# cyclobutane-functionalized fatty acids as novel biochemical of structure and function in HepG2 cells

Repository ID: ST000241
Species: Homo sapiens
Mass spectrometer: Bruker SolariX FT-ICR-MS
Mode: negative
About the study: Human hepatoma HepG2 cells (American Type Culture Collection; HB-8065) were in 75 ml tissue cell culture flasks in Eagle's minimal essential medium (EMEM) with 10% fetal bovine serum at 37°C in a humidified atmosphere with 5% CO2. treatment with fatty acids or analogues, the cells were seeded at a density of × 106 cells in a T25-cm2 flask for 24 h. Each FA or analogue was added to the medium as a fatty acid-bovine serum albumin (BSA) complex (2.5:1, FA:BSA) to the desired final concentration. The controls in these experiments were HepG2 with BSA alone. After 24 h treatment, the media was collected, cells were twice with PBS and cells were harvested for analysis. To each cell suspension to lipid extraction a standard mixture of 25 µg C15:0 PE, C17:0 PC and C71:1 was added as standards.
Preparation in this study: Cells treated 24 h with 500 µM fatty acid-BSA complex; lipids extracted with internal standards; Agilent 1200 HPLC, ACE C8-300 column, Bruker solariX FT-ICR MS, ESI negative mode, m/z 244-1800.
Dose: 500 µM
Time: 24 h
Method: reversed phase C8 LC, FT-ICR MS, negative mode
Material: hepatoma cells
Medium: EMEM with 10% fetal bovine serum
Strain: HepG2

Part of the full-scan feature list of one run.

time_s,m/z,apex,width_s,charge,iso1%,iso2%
1082,301.215,9.7e4,9,-,-,-
1102,805.560,8.4e4,11,-,-,-
1108,857.653,1.0e5,11,-,-,-
1114,303.231,1.0e5,7,-,-,-
1119,831.575,8.5e4,7,-,-,-
1127,827.084,1.1e5,13,-,-,-
1129,857.652,9.1e4,22,-,-,-
1134,791.545,1.3e5,32,-,-,-
1135,855.573,1.3e5,5,-,-,-
1136,806.553,1.1e5,8,-,-,-
1139,268.875,5.9e4,8,-,-,-
1145,747.549,8.3e4,5,-,-,-
1147,564.321,7.1e4,5,-,-,-
1150,806.592,9.6e4,10,-,-,-
1156,747.549,9.7e4,8,-,-,-
1158,827.084,1.0e5,15,-,-,-
1161,671.068,1.1e5,22,-,-,-
1178,855.573,8.5e4,8,-,-,-
1180,567.340,9.8e4,12,-,-,-
1180,827.083,9.6e4,10,-,-,-
1182,256.235,1.0e5,4,-,-,-
1185,747.549,9.4e4,10,-,-,-
1190,857.653,1.3e5,18,-,-,-
1196,858.654,7.8e4,8,-,-,-
1198,803.544,1.1e5,17,-,-,-
1203,803.544,1.2e5,26,-,-,-
1206,427.301,1.0e5,16,-,-,-
1206,829.558,1.1e5,18,-,-,-
1213,827.085,1.0e5,10,-,-,-
1217,817.558,1.0e5,10,-,-,-
1218,855.573,1.1e5,13,-,-,-
1223,403.302,1.2e5,13,-,-,-
1224,671.068,1.0e5,31,-,-,-
1231,816.556,1.3e5,25,-,-,-
1232,268.875,9.7e4,140,-,-,-
1232,855.573,9.7e4,13,-,-,-
1233,829.558,9.3e4,6,-,-,-
1234,803.608,8.3e4,13,-,-,-
1236,806.592,1.1e5,10,-,-,-
1241,827.083,9.5e4,16,-,-,-
